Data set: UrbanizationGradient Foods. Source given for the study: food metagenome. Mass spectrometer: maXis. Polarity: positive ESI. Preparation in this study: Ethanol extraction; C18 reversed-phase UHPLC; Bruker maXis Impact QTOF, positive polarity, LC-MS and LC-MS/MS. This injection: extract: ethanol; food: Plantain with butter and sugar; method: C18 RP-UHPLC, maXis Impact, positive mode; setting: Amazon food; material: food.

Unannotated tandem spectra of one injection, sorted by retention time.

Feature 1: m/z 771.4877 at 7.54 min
ProductMz | 123.0435 | 137.0586 | 181.0825 | 184.0731 | 195.1013 | 209.0767 | 235.1300 | 337.1617 | 441.2088 | 768.5895 | 771.4885
Height | 2 | 2 | 1 | 19 | 1 | 1 | 1 | 1 | 1 | 1 | 100

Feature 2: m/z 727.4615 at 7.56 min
ProductMz | 123.0421 | 123.0798 | 137.0561 | 165.0871 | 179.0674 | 181.0829 | 184.0741 | 197.0759 | 209.0784 | 237.1116 | 253.1058 | 727.4618
Height | 1 | 1 | 1 | 1 | 1 | 1 | 5 | 1 | 1 | 1 | 1 | 100

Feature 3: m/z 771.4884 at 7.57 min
ProductMz | 123.0423 | 184.0735 | 195.0977 | 197.0774 | 209.0789 | 771.4883
Height | 3 | 28 | 1 | 2 | 1 | 100

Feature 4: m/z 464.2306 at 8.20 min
ProductMz | 167.9942 | 207.0327 | 223.0645 | 224.0671 | 225.0433 | 226.0462 | 266.9997 | 281.0512 | 282.0509 | 283.0468 | 285.0101 | 299.0623 | 300.0597 | 301.0573
Height | 100 | 49 | 62 | 14 | 42 | 9 | 9 | 57 | 14 | 11 | 10 | 47 | 13 | 9

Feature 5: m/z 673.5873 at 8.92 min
ProductMz | 123.0417 | 326.3060 | 348.2881 | 349.2905
Height | 5 | 16 | 100 | 22

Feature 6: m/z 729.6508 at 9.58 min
ProductMz | 123.0412 | 184.0737 | 209.0785 | 295.1557 | 339.2891 | 340.2941 | 354.3359 | 355.3389 | 376.3197 | 377.3212 | 392.2955 | 727.4802
Height | 5 | 100 | 7 | 4 | 30 | 6 | 24 | 6 | 23 | 4 | 5 | 4

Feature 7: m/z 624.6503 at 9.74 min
ProductMz | 312.3268 | 313.3303 | 622.0302 | 623.0331
Height | 100 | 22 | 31 | 5

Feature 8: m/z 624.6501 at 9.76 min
ProductMz | 312.3269 | 313.3303 | 540.0083 | 622.0305 | 623.0333
Height | 100 | 22 | 10 | 81 | 15

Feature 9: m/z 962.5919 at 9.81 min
ProductMz | 337.2747 | 681.3464 | 682.3520 | 683.3600 | 684.3679 | 799.5381 | 962.5911
Height | 1 | 7 | 2 | 6 | 2 | 1 | 100

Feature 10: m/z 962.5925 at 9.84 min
ProductMz | 681.3458 | 682.3513 | 683.3627 | 684.3655 | 799.5355 | 962.5920
Height | 8 | 3 | 6 | 2 | 2 | 100

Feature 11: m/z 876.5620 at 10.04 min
ProductMz | 188.0917 | 206.1024 | 286.0684 | 573.4887 | 574.4940 | 575.4950
Height | 15 | 5 | 4 | 100 | 44 | 10

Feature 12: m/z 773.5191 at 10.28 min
ProductMz | 123.0419 | 184.0736 | 185.0766 | 223.0958 | 237.1096 | 251.1275 | 335.2554 | 495.2936 | 496.2979 | 519.2947 | 520.2969 | 729.4911 | 771.5475 | 773.5193
Height | 3 | 16 | 2 | 1 | 2 | 1 | 2 | 10 | 3 | 8 | 2 | 2 | 2 | 100

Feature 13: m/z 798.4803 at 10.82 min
ProductMz | 123.0429 | 167.9935 | 168.9963 | 169.9897 | 184.0723 | 259.2051 | 277.2168 | 337.2738 | 613.4777 | 780.4692 | 781.4728 | 795.5732 | 796.5703 | 798.4799
Height | 6 | 100 | 9 | 6 | 8 | 4 | 5 | 15 | 4 | 22 | 13 | 8 | 5 | 18

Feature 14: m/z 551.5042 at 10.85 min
ProductMz | 95.0872 | 97.0636 | 109.1011 | 123.0417 | 123.0801 | 123.1181 | 124.0869 | 179.1045 | 197.0776 | 237.1121 | 295.1135 | 295.1512 | 309.1652 | 551.5040
Height | 33 | 23 | 32 | 40 | 38 | 32 | 27 | 24 | 23 | 40 | 24 | 37 | 23 | 100

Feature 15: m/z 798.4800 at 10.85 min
ProductMz | 167.9939 | 168.9962 | 169.9887 | 184.0752 | 237.1084 | 259.2066 | 275.2000 | 277.2165 | 337.2747 | 780.4736 | 781.4753 | 795.5817 | 796.5748 | 798.4781
Height | 100 | 8 | 12 | 10 | 7 | 9 | 10 | 8 | 20 | 20 | 10 | 11 | 9 | 14

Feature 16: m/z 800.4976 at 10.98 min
ProductMz | 167.9933 | 168.9964 | 169.9888 | 279.2307 | 337.2739 | 782.4852 | 783.4883 | 784.4863 | 800.4962
Height | 100 | 10 | 8 | 5 | 11 | 21 | 13 | 5 | 18

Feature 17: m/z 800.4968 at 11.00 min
ProductMz | 167.9934 | 168.9963 | 169.9889 | 337.2746 | 782.4855 | 783.4868 | 784.4876 | 800.4947
Height | 100 | 8 | 9 | 11 | 21 | 11 | 5 | 15

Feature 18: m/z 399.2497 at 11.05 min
ProductMz | 130.1585 | 284.2967 | 340.3582 | 341.3617 | 396.4202 | 397.4242
Height | 14 | 5 | 16 | 5 | 100 | 53

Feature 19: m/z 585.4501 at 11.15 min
ProductMz | 123.0411 | 123.0789 | 137.0565 | 181.0826 | 183.0635 | 197.0782 | 209.0783 | 237.1101 | 327.1435 | 329.1600 | 341.1540 | 558.0155 | 559.0148 | 585.4508
Height | 11 | 12 | 12 | 12 | 8 | 12 | 10 | 11 | 8 | 20 | 8 | 43 | 8 | 100

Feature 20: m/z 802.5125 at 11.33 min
ProductMz | 167.9934 | 168.9960 | 169.9897 | 337.2732 | 339.2884 | 573.4890 | 784.5035 | 785.5060 | 786.5009 | 802.5101
Height | 100 | 10 | 9 | 7 | 8 | 5 | 22 | 11 | 5 | 17

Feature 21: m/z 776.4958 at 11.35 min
ProductMz | 167.9933 | 168.9964 | 169.9898 | 184.0730 | 261.2219 | 279.2309 | 313.2737 | 314.2755 | 335.2580 | 758.4854 | 759.4894 | 760.4841 | 776.4937
Height | 100 | 10 | 7 | 81 | 5 | 6 | 15 | 4 | 6 | 31 | 16 | 6 | 18

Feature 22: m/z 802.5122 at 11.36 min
ProductMz | 167.9935 | 168.9963 | 169.9898 | 337.2742 | 339.2909 | 573.4872 | 784.5014 | 785.5056 | 786.4984 | 802.5121
Height | 100 | 9 | 8 | 4 | 6 | 5 | 20 | 10 | 4 | 14

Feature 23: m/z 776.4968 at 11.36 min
ProductMz | 167.9934 | 168.9965 | 169.9902 | 184.0730 | 261.2220 | 279.2321 | 313.2732 | 353.2704 | 758.4838 | 759.4910 | 760.4885 | 776.4963
Height | 100 | 8 | 8 | 60 | 5 | 5 | 10 | 5 | 22 | 15 | 5 | 19

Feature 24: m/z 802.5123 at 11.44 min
ProductMz | 167.9934 | 168.9962 | 169.9894 | 339.2897 | 784.5014 | 785.5052 | 786.5044 | 802.5125
Height | 100 | 10 | 9 | 10 | 22 | 11 | 5 | 13

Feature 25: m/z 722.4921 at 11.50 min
ProductMz | 439.2048 | 495.2668 | 496.2706 | 551.3291 | 552.3327 | 553.3366 | 607.3917 | 608.3948 | 609.4000 | 663.4542 | 664.4581 | 665.4597 | 685.4366 | 686.4389
Height | 15 | 84 | 27 | 100 | 38 | 6 | 96 | 39 | 9 | 68 | 31 | 8 | 29 | 6

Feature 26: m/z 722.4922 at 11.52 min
ProductMz | 439.2041 | 495.2666 | 496.2702 | 551.3290 | 552.3325 | 553.3361 | 607.3917 | 608.3950 | 609.3975 | 663.4539 | 664.4578 | 665.4603 | 685.4362 | 686.4405
Height | 16 | 87 | 27 | 100 | 35 | 7 | 92 | 38 | 8 | 60 | 31 | 7 | 28 | 6

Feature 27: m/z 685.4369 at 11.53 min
ProductMz | 685.4362
Height | 100

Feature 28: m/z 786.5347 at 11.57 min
ProductMz | 122.0966 | 124.0869 | 125.0608 | 125.0894 | 184.0731 | 439.2012 | 495.2668 | 496.2689 | 551.3292 | 552.3328 | 607.3922 | 608.3950 | 663.4550 | 664.4581
Height | 9 | 100 | 7 | 8 | 98 | 7 | 28 | 11 | 35 | 15 | 38 | 17 | 30 | 13

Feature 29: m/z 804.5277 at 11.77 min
ProductMz | 167.9937 | 168.9955 | 169.9886 | 337.2744 | 339.2896 | 786.5123 | 787.5215 | 788.5161 | 804.5259
Height | 100 | 7 | 9 | 7 | 12 | 21 | 10 | 5 | 15

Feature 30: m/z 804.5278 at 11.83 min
ProductMz | 123.0411 | 167.9932 | 168.9964 | 169.9894 | 193.0877 | 237.1114 | 311.1465 | 337.2725 | 339.2911 | 443.2277 | 786.5186 | 787.5241 | 788.5288 | 804.5239
Height | 4 | 100 | 7 | 11 | 4 | 5 | 5 | 5 | 18 | 5 | 25 | 8 | 7 | 11

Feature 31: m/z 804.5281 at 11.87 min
ProductMz | 109.1015 | 137.0585 | 167.9937 | 168.9954 | 169.9894 | 197.0790 | 237.1124 | 255.1202 | 337.2746 | 339.2908 | 387.2018 | 786.5125 | 787.5258 | 804.5255
Height | 4 | 4 | 100 | 7 | 8 | 5 | 5 | 5 | 5 | 7 | 4 | 16 | 9 | 11

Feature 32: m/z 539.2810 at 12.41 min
ProductMz | 123.0430 | 137.0588 | 179.0667 | 181.0839 | 195.1006 | 223.0932 | 237.1104 | 251.1269 | 282.2784 | 293.1718 | 295.1502 | 299.3077 | 537.2524 | 539.2846
Height | 49 | 23 | 19 | 33 | 24 | 21 | 36 | 26 | 100 | 19 | 43 | 35 | 35 | 24

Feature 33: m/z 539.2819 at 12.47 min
ProductMz | 123.0416 | 179.0681 | 193.0839 | 209.0781 | 221.1144 | 223.0943 | 237.1086 | 251.1236 | 282.2802 | 283.2794 | 295.1505 | 299.3022 | 311.1484 | 537.2536
Height | 50 | 31 | 25 | 28 | 22 | 20 | 44 | 21 | 100 | 23 | 20 | 17 | 20 | 42

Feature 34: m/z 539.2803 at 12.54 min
ProductMz | 123.0424 | 179.0688 | 181.0817 | 193.0832 | 195.0981 | 197.0771 | 209.0752 | 237.1092 | 251.1244 | 279.1193 | 282.2799 | 283.1145 | 295.1515 | 537.2595
Height | 42 | 25 | 33 | 23 | 26 | 30 | 24 | 36 | 24 | 26 | 100 | 23 | 44 | 33

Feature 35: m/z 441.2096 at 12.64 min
ProductMz | 123.0410 | 137.0566 | 165.0527 | 177.0896 | 181.0844 | 183.0630 | 193.0835 | 195.0992 | 197.0785 | 209.0772 | 237.1093 | 251.1255 | 255.1202 | 439.2319
Height | 100 | 42 | 26 | 29 | 34 | 39 | 41 | 31 | 23 | 35 | 47 | 26 | 27 | 29

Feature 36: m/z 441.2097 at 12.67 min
ProductMz | 123.0413 | 137.0572 | 179.0685 | 181.0829 | 193.0823 | 197.0776 | 209.0773 | 223.0934 | 235.1294 | 237.1105 | 251.1265 | 255.1197 | 267.1175 | 439.2338
Height | 100 | 32 | 25 | 41 | 19 | 42 | 44 | 24 | 21 | 40 | 20 | 23 | 20 | 20

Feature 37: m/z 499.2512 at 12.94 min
ProductMz | 123.0414 | 137.0565 | 177.0897 | 179.0686 | 181.0839 | 195.0968 | 197.0790 | 209.0766 | 223.0968 | 235.1313 | 237.1089 | 255.1196 | 267.1183 | 295.1514
Height | 100 | 36 | 25 | 30 | 35 | 39 | 56 | 38 | 27 | 52 | 75 | 30 | 29 | 27

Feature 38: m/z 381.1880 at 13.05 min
ProductMz | 121.0622 | 123.0411 | 137.0571 | 179.0665 | 179.1049 | 183.0616 | 193.0833 | 209.0782 | 223.0943 | 237.1105 | 321.1333 | 379.1703 | 379.2080 | 381.1876
Height | 45 | 100 | 50 | 52 | 54 | 35 | 77 | 84 | 62 | 50 | 37 | 32 | 39 | 77

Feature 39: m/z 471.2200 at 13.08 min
ProductMz | 123.0408 | 137.0574 | 165.0532 | 181.0826 | 193.0848 | 197.0769 | 207.0990 | 209.0784 | 223.0946 | 255.1184 | 267.1225 | 279.1168 | 283.1118 | 469.2405
Height | 100 | 30 | 26 | 61 | 30 | 34 | 30 | 79 | 36 | 21 | 28 | 22 | 26 | 31

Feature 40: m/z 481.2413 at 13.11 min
ProductMz | 123.0417 | 163.0736 | 179.0681 | 181.0834 | 193.0836 | 195.0978 | 209.0776 | 235.1300 | 237.1101 | 251.1234 | 277.1406 | 293.1386 | 295.1480 | 479.2610
Height | 100 | 51 | 46 | 61 | 69 | 61 | 39 | 63 | 98 | 48 | 46 | 39 | 39 | 38
